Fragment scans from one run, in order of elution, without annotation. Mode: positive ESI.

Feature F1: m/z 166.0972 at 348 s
84.961; 42
107.047; 30
119.005; 15
120.000; 26
123.088; 17
124.087; 73
125.985; 37
133.987; 21
136.161; 5
141.036; 5
141.978; 12
143.024; 24
143.994; 31
145.022; 7
145.062; 30
166.097; 100

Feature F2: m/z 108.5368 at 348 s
77.998; 73
82.999; 100
90.946; 51
97.027; 84
97.040; 84
98.012; 16

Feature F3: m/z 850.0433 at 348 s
150.064; 32
173.124; 37
182.041; 27
217.079; 26
219.125; 31
227.923; 30
321.092; 28
338.048; 29
365.852; 27
420.870; 27
475.937; 31
479.818; 31
488.959; 38
491.525; 25
503.516; 30
517.129; 29
561.194; 25
563.981; 33
569.039; 26
595.583; 40
675.974; 41
676.227; 30
691.324; 26
736.980; 31
757.906; 33
766.480; 26
775.124; 42
808.003; 100

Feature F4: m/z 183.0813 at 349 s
84.960; 24
85.105; 35
97.967; 33
101.951; 38
105.035; 73
113.962; 43
125.988; 31
135.105; 45
141.100; 28
141.985; 32
142.981; 34
143.993; 43
145.038; 30
155.106; 24
159.972; 23
160.966; 25
165.088; 45
169.015; 23
171.032; 28
178.996; 30
180.024; 21
183.081; 100

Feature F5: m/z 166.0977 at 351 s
80.951; 30
84.960; 100
86.057; 26
98.977; 34
124.089; 84
125.986; 82
133.091; 28
143.995; 46
145.014; 39
147.023; 25
148.090; 41
149.952; 37
150.071; 28
162.010; 40
163.026; 24
164.036; 22
166.100; 71

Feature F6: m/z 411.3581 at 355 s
99.078; 54
142.153; 45
167.075; 47
213.113; 61
224.089; 66
246.114; 49
254.144; 63
261.216; 55
267.169; 47
288.035; 47
307.247; 56
313.214; 42
318.227; 39
332.010; 39
349.040; 46
349.335; 39
350.177; 42
351.339; 43
354.233; 42
360.310; 67
367.373; 46
371.218; 51
388.214; 42
388.459; 43
393.055; 55
393.346; 81
394.321; 38
411.361; 100

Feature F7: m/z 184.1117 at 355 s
84.959; 22
97.971; 58
97.995; 18
98.967; 18
101.944; 15
105.035; 22
106.064; 13
107.072; 15
114.066; 19
114.968; 26
124.034; 18
125.035; 20
133.001; 22
141.959; 54
142.915; 23
143.998; 15
152.038; 26
154.823; 17
160.971; 14
161.967; 18
162.005; 16
165.089; 14
169.089; 23
172.110; 14
173.035; 20
173.999; 28
180.019; 22
184.115; 100

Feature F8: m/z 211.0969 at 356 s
97.994; 42
105.035; 82
113.858; 6
121.067; 62
125.059; 55
125.988; 74
130.087; 62
149.059; 100
168.077; 76
170.952; 13
174.965; 88
187.983; 78
192.988; 45
193.117; 14
193.162; 77
198.109; 18
198.840; 18
198.873; 24
198.918; 18
200.120; 27
209.063; 67

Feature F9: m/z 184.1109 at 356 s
97.969; 26
97.992; 23
101.948; 23
105.031; 28
110.059; 30
113.969; 30
114.956; 28
127.075; 21
139.109; 35
140.980; 26
141.110; 30
142.046; 33
142.977; 29
143.917; 29
143.991; 27
155.106; 38
159.969; 24
162.009; 59
164.043; 36
167.157; 5
168.063; 11
173.090; 27
180.019; 59
180.828; 7
184.113; 100

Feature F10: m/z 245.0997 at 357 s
95.088; 25
101.061; 55
125.135; 41
143.999; 54
161.967; 56
162.005; 20
170.944; 26
172.096; 48
176.904; 53
179.001; 41
185.107; 56
186.113; 100
188.086; 12
198.005; 57
203.030; 43
211.101; 44
216.116; 68
218.993; 35
222.917; 47
226.189; 34
227.126; 46
235.916; 47

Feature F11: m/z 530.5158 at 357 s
168.977; 46
196.127; 51
197.047; 44
220.103; 75
245.924; 48
252.916; 56
261.104; 49
309.171; 53
314.007; 64
315.174; 45
317.072; 47
323.233; 49
326.922; 62
386.989; 42
401.113; 43
438.025; 38
455.264; 47
458.971; 41
485.268; 87
486.868; 46
490.124; 59
491.327; 60
496.151; 64
508.512; 69
510.013; 100
511.021; 91
511.979; 40
521.043; 41

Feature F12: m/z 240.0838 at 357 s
85.064; 51
95.090; 58
138.136; 54
140.996; 21
158.079; 50
159.969; 29
163.082; 99
164.209; 6
172.093; 100
173.093; 61
181.080; 58
194.995; 51
200.993; 44
211.069; 73
213.967; 38
214.087; 43
223.105; 43
223.152; 59
226.132; 67
235.050; 24

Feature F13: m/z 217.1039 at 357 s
77.037; 16
99.953; 24
134.888; 13
135.973; 31
158.091; 5
160.990; 27
172.095; 15
177.987; 21
180.882; 13
188.116; 7
194.000; 13
204.052; 20
209.086; 9
217.105; 100

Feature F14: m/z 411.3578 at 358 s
125.130; 20
216.055; 19
224.202; 23
238.221; 18
238.885; 20
250.047; 20
254.103; 21
266.266; 26
269.122; 20
278.917; 25
283.916; 25
315.954; 20
317.182; 21
324.901; 26
347.096; 19
348.327; 27
350.739; 23
354.229; 18
358.294; 20
372.158; 18
376.317; 30
386.988; 19
388.296; 21
391.039; 25
393.239; 19
393.336; 22
409.257; 22
411.359; 100

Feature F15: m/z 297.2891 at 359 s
109.102; 38
123.042; 38
133.091; 45
134.086; 34
143.005; 31
163.077; 29
194.047; 39
199.165; 32
204.068; 36
229.074; 34
238.228; 38
238.734; 37
239.155; 54
239.244; 48
239.266; 43
240.245; 37
245.042; 31
250.912; 32
256.148; 31
257.246; 60
258.246; 39
263.142; 49
265.174; 37
268.946; 36
279.232; 38
289.805; 32
293.125; 57
297.292; 100

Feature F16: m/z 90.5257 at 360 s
79.018; 100
86.009; 12
88.023; 79

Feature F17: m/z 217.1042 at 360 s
80.953; 9
97.994; 19
99.084; 15
101.059; 25
125.990; 18
134.886; 14
149.081; 13
153.067; 20
158.079; 18
158.149; 19
159.083; 12
161.087; 5
169.994; 16
178.999; 16
183.102; 10
194.978; 21
195.117; 18
197.008; 8
217.105; 100

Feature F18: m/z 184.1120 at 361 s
84.055; 4
84.959; 54
97.992; 26
99.968; 25
105.035; 41
109.064; 20
113.958; 13
123.086; 22
124.036; 19
125.985; 17
127.978; 13
128.029; 22
139.109; 26
141.959; 18
143.999; 44
145.110; 20
148.039; 27
159.977; 28
160.991; 20
161.045; 25
161.082; 27
162.007; 57
163.115; 15
169.064; 21
169.088; 17
170.100; 20
171.082; 10
184.111; 100

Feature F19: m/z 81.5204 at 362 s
78.981; 65
79.016; 100
79.117; 32

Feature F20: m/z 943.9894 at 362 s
153.060; 29
154.094; 47
184.124; 29
246.866; 31
267.156; 31
330.165; 39
359.868; 49
371.211; 42
414.984; 26
432.996; 36
447.715; 30
524.015; 36
545.276; 26
562.150; 27
576.142; 42
585.332; 42
652.826; 29
663.568; 34
664.260; 41
666.814; 32
716.303; 33
743.693; 26
765.874; 37
796.109; 58
835.293; 31
845.200; 31
913.939; 27
943.989; 100

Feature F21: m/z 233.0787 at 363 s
86.096; 4
87.040; 6
87.097; 4
111.081; 5
115.045; 5
151.030; 8
151.933; 6
172.095; 26
174.072; 7
174.098; 5
174.997; 7
176.093; 5
178.999; 7
183.059; 4
189.083; 5
193.001; 4
200.103; 6
201.024; 5
204.077; 7
209.037; 4
209.063; 5
210.997; 4
213.982; 4
214.145; 4
215.982; 8
219.971; 5
230.965; 4
233.078; 100

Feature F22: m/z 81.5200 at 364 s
79.017; 100
79.108; 20
79.518; 38

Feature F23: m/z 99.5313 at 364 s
79.018; 13
88.021; 97
90.004; 77
90.950; 88
97.030; 100

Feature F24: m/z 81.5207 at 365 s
78.633; 35
79.017; 100

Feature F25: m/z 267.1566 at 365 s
97.105; 64
98.987; 45
100.977; 40
101.062; 17
151.984; 35
162.935; 36
172.094; 63
173.870; 4
176.124; 49
184.936; 29
185.123; 25
186.112; 54
203.141; 45
208.095; 39
210.079; 27
232.060; 44
249.155; 26
254.097; 22
265.145; 46
267.158; 100

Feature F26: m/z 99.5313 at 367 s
87.001; 57
88.023; 100
96.011; 56
97.007; 60
97.027; 80

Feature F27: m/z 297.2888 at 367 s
81.069; 53
101.055; 48
123.115; 36
142.061; 26
152.080; 56
154.942; 35
160.987; 9
163.067; 9
170.913; 35
188.788; 31
213.119; 37
214.986; 38
221.152; 54
230.077; 42
239.237; 42
255.878; 29
257.246; 100
259.798; 13
274.057; 36
275.233; 40
279.239; 31
280.293; 35
297.288; 70

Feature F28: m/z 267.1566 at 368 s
87.039; 47
98.118; 34
99.090; 40
100.975; 54
101.087; 53
139.079; 39
169.077; 27
186.106; 44
187.117; 56
194.074; 27
208.228; 25
210.085; 20
227.090; 35
237.130; 42
243.966; 42
245.066; 39
248.976; 44
263.035; 43
265.135; 42
267.157; 100

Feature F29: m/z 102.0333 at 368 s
79.017; 67
82.022; 17
88.022; 100
92.083; 3
97.028; 26
100.028; 10

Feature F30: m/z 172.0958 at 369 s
87.049; 93
113.941; 63
114.092; 68
118.920; 67
131.926; 79
134.987; 77
135.114; 84
139.032; 67
149.009; 100
149.942; 75
150.076; 88
153.979; 70
154.964; 88
158.081; 98
172.093; 79

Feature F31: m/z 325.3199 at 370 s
143.115; 35
147.112; 39
154.060; 37
161.093; 24
184.075; 33
186.932; 28
187.003; 25
205.041; 30
211.989; 38
212.090; 39
214.986; 26
216.031; 31
233.978; 45
241.038; 42
247.122; 40
252.082; 25
266.257; 43
266.786; 33
267.049; 29
275.154; 25
278.104; 27
285.137; 30
285.276; 47
286.290; 31
292.958; 28
321.178; 38
323.194; 24
325.320; 100

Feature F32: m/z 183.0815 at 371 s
97.969; 75
101.949; 46
101.972; 17
105.033; 63
106.038; 49
119.083; 35
124.087; 30
137.963; 48
141.960; 100
143.997; 52
150.100; 35
155.076; 42
159.046; 63
159.972; 31
161.975; 54
162.020; 32
169.093; 50
177.982; 47
180.019; 39
183.078; 54

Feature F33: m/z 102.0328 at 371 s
79.019; 59
88.022; 100
88.121; 8
97.029; 20
100.036; 18

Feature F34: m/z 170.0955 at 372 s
85.046; 35
101.059; 29
111.965; 24
128.944; 22
129.937; 11
130.048; 11
133.989; 30
135.878; 23
145.990; 15
151.079; 31
160.090; 39
170.097; 100

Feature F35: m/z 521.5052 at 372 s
130.053; 44
176.988; 67
194.995; 45
206.019; 51
221.010; 52
231.999; 48
232.921; 46
233.069; 46
256.186; 44
276.914; 41
291.174; 64
298.044; 57
315.015; 43
327.159; 43
368.965; 55
389.805; 39
396.483; 68
397.985; 44
433.435; 61
437.700; 67
451.500; 56
451.915; 43
456.219; 40
485.093; 44
498.483; 81
507.510; 100
518.817; 55
519.220; 42

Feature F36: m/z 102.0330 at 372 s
79.019; 32
80.020; 22
84.960; 30
88.005; 21
88.023; 100
88.035; 28
88.119; 4
91.028; 24
97.028; 23

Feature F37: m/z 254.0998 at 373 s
86.057; 17
87.044; 28
133.086; 13
139.135; 17
147.114; 15
153.133; 17
158.990; 13
163.079; 21
163.148; 15
172.096; 100
172.149; 13
177.163; 15
181.087; 8
194.076; 12
195.095; 9
195.887; 14
213.011; 11
214.008; 13
214.916; 8
220.127; 15
224.157; 15
227.992; 16
228.882; 8
232.057; 14
238.114; 12
239.145; 22
240.269; 15
254.097; 65

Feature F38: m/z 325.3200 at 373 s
123.084; 15
155.073; 10
158.146; 22
190.054; 16
195.100; 11
210.154; 15
212.099; 28
217.052; 15
226.874; 28
233.069; 30
242.082; 7
242.227; 5
243.141; 14
254.192; 13
262.958; 27
267.156; 8
267.270; 19
267.702; 12
303.069; 13
303.294; 15
304.046; 9
305.191; 16
310.935; 25
317.185; 8
322.204; 4
323.198; 17
323.265; 20
325.321; 100

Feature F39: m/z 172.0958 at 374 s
83.929; 20
87.049; 25
88.012; 19
88.072; 25
90.906; 18
114.096; 25
130.096; 12
131.932; 20
136.963; 31
151.010; 2
153.092; 15
158.021; 22
166.005; 25
167.039; 22
167.952; 30
172.096; 100

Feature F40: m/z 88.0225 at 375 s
88.025; 100
88.076; 35

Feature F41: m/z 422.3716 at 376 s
130.085; 25
212.093; 30
229.860; 27
239.063; 30
243.963; 40
267.081; 24
274.106; 29
287.165; 31
295.195; 34
313.137; 25
313.161; 32
314.211; 24
322.951; 26
331.214; 52
338.106; 27
348.320; 28
349.322; 27
350.333; 43
350.359; 33
350.397; 24
351.339; 28
355.214; 27
364.009; 30
374.316; 30
376.324; 65
388.245; 28
394.341; 30
422.374; 100

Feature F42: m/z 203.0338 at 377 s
84.965; 48
85.062; 63
87.047; 100
87.971; 81
107.064; 42
113.066; 55
117.108; 64
119.087; 77
143.999; 59
149.106; 14
161.108; 74
171.087; 89
177.981; 45
178.996; 77
180.088; 70
186.049; 47
186.101; 62
187.062; 62
187.098; 44

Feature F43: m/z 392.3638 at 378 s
97.099; 5
123.055; 6
142.056; 7
179.161; 6
206.193; 8
208.210; 8
229.068; 8
238.958; 6
269.064; 6
291.120; 8
298.081; 5
303.208; 5
306.885; 8
313.204; 6
335.931; 6
341.235; 8
345.180; 7
349.358; 13
350.359; 8
357.056; 5
359.284; 6
367.893; 6
371.180; 5
372.238; 6
375.332; 6
376.334; 6
390.226; 5
392.363; 100

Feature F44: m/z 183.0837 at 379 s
85.099; 53
91.054; 50
93.074; 57
95.051; 48
97.969; 86
105.036; 46
113.964; 42
140.956; 56
141.957; 100
142.963; 56
142.982; 19
144.001; 38
159.975; 64
160.911; 45
162.028; 36
167.018; 29
167.039; 67
181.055; 62
183.080; 57

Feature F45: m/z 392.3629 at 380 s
98.105; 15
139.133; 16
145.017; 12
150.027; 14
157.023; 12
184.985; 11
214.054; 11
227.206; 12
228.061; 14
228.912; 11
233.085; 12
242.887; 12
262.262; 15
291.283; 19
308.992; 11
311.240; 12
312.933; 14
321.149; 11
333.726; 15
335.137; 17
336.204; 13
341.081; 11
348.379; 11
349.361; 30
360.276; 13
371.280; 13
375.378; 11
392.365; 100

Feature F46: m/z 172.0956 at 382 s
84.960; 59
87.045; 97
114.094; 56
123.042; 60
131.930; 58
132.008; 46
140.878; 100
149.942; 12
159.967; 54
172.095; 74

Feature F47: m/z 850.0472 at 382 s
172.092; 34
210.105; 36
211.144; 39
227.923; 39
229.132; 45
236.962; 35
240.057; 37
289.142; 39
299.931; 49
320.932; 40
360.944; 39
372.430; 37
373.152; 35
407.116; 33
429.903; 46
468.204; 32
495.173; 29
523.947; 32
552.323; 30
569.272; 34
636.958; 30
650.202; 31
731.054; 37
770.161; 35
802.140; 46
808.021; 100
824.245; 31
850.038; 39

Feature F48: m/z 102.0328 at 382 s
78.974; 5
79.018; 59
82.019; 2
88.022; 100
97.030; 14
97.064; 2
100.033; 13

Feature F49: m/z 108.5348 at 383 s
98.016; 89
99.907; 20
100.044; 29
107.018; 100

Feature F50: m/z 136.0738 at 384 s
135.059; 25
136.073; 100

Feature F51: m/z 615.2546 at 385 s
121.105; 8
145.014; 9
211.066; 8
227.221; 7
244.924; 6
257.924; 8
321.156; 6
324.217; 8
332.743; 6
333.254; 7
335.124; 13
337.105; 100
338.109; 41
339.347; 7
355.975; 6
369.355; 6
372.234; 8
445.098; 6
450.116; 9
464.958; 6
501.907; 6
535.009; 7
552.140; 6
564.184; 8
573.373; 8
577.217; 7
611.324; 6
613.356; 7

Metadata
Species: Homo sapiens
Acquired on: maXis (Bruker Daltonics maXis series)
Preparation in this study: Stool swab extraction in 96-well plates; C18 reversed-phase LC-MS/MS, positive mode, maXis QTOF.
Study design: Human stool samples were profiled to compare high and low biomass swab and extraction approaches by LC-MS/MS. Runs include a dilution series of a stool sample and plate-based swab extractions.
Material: human stool
Dataset: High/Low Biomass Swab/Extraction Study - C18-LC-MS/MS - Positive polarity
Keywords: HighBiomass, LowBiomass
MassIVE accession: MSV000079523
